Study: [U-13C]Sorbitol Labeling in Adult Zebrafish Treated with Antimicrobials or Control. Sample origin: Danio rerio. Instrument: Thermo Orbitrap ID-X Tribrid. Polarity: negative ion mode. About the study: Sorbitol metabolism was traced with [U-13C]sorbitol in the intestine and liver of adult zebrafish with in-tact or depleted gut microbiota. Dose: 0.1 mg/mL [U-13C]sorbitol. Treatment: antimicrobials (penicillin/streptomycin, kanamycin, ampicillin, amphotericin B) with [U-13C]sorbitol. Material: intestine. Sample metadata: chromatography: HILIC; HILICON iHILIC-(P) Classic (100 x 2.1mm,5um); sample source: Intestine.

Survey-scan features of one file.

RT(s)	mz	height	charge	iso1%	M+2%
642	171.015	4.4e3	-	-	-
643	173.010	2.5e4	-	-	-
643	199.971	4.6e3	-	-	-
643	335.013	3.9e3	-	-	-
643	89.025	1.3e5	-	-	-
643	193.035	1.2e4	1	12	-
643	205.035	8.0e3	1	10	-
643	301.023	4.3e3	-	-	-
644	103.041	8.8e3	-	-	-
645	173.010	1.4e4	1	8	-
645	188.056	4.2e3	-	-	-
646	73.030	1.1e5	-	-	-
646	141.022	4.7e3	-	-	-
647	73.030	1.4e5	-	-	-
648	146.966	3.2e4	-	-	-
648	127.051	5.8e3	-	-	-
649	99.007	7.7e3	1	11	-
649	89.025	1.3e5	1	1	-
649	300.050	4.7e4	1	7	2
649	127.052	4.7e3	-	-	-
650	99.009	3.3e4	1	2	-
650	211.033	9.5e3	-	-	-
650	101.025	8.1e3	-	-	-
650	154.014	6.6e3	-	-	-
651	189.052	1.0e5	1	2	1
651	124.017	9.3e3	-	-	-
651	487.101	4.5e3	-	-	-
651	89.025	1.2e5	-	-	-
651	547.122	1.0e4	1	20	-
651	154.015	7.3e3	-	-	-
651	211.035	5.1e3	1	16	-
651	201.997	4.9e3	-	-	-
651	193.037	4.8e3	-	-	-
652	121.032	3.8e3	-	-	-
652	118.023	1.0e5	1	5	-
652	125.900	3.6e4	-	-	-
652	116.072	6.7e3	-	-	-
654	94.981	8.9e3	-	-	-
654	73.030	4.2e3	-	-	-
655	125.900	3.3e4	-	-	-
655	121.030	5.4e3	-	-	-
655	168.992	4.2e3	-	-	-
656	239.034	1.0e4	-	-	-
657	303.013	5.9e3	-	-	-
657	260.089	5.8e3	-	-	-
657	89.025	1.1e5	-	-	-
657	281.031	1.7e4	-	-	-
658	222.015	2.1e4	-	-	-
658	229.013	1.0e5	1	2	1
658	125.900	3.0e4	-	-	-
658	239.036	6.5e3	1	11	-
659	131.035	2.4e4	-	-	-
659	75.009	4.7e3	-	-	-
660	73.030	9.0e4	-	-	-
660	174.041	4.3e4	1	4	-
660	103.040	1.4e4	-	-	-
660	171.043	4.6e3	-	-	-
660	168.991	1.0e5	-	-	-
660	245.126	1.9e4	1	7	-
660	83.026	3.8e3	-	-	-
661	259.971	3.8e3	-	-	-
661	237.989	2.2e4	-	-	-
661	140.918	4.7e3	-	-	-
663	266.968	7.9e3	-	-	-
663	142.022	6.3e3	-	-	-
664	130.089	4.1e3	-	-	-
664	364.945	3.8e3	-	-	-
664	217.119	1.0e4	-	-	-
665	168.992	5.5e3	-	-	-
665	80.963	5.2e3	-	-	-
666	216.930	1.3e4	-	-	-
666	198.918	6.4e3	-	-	-
666	272.934	4.5e3	-	-	-
666	98.974	3.3e4	-	-	-
666	412.883	6.2e3	-	-	-
666	217.121	5.7e3	-	-	-
667	178.973	9.9e4	-	-	-
667	348.044	1.5e4	1	16	-
667	314.906	1.0e4	-	-	-
667	174.949	8.7e3	-	-	-
667	196.951	5.7e3	-	-	-
667	445.018	2.6e4	-	-	-
667	216.929	2.3e4	-	-	-
667	174.947	1.3e4	-	-	-
667	398.027	6.0e3	-	-	-
668	390.901	2.2e4	-	-	-
669	300.050	4.5e4	1	8	-
669	96.940	4.6e3	-	-	-
669	123.903	1.3e4	-	-	-
669	96.974	1.0e4	-	-	-
669	96.975	7.1e3	-	-	-
669	96.966	6.7e3	-	-	-
669	96.965	5.7e3	-	-	-
670	194.942	5.1e3	-	-	-
671	114.937	3.9e3	-	-	-
671	140.013	1.5e4	-	-	-
672	73.030	4.8e3	-	-	-
673	281.045	3.8e3	-	-	-
674	201.052	6.3e3	-	-	-
674	293.178	4.2e3	-	-	-
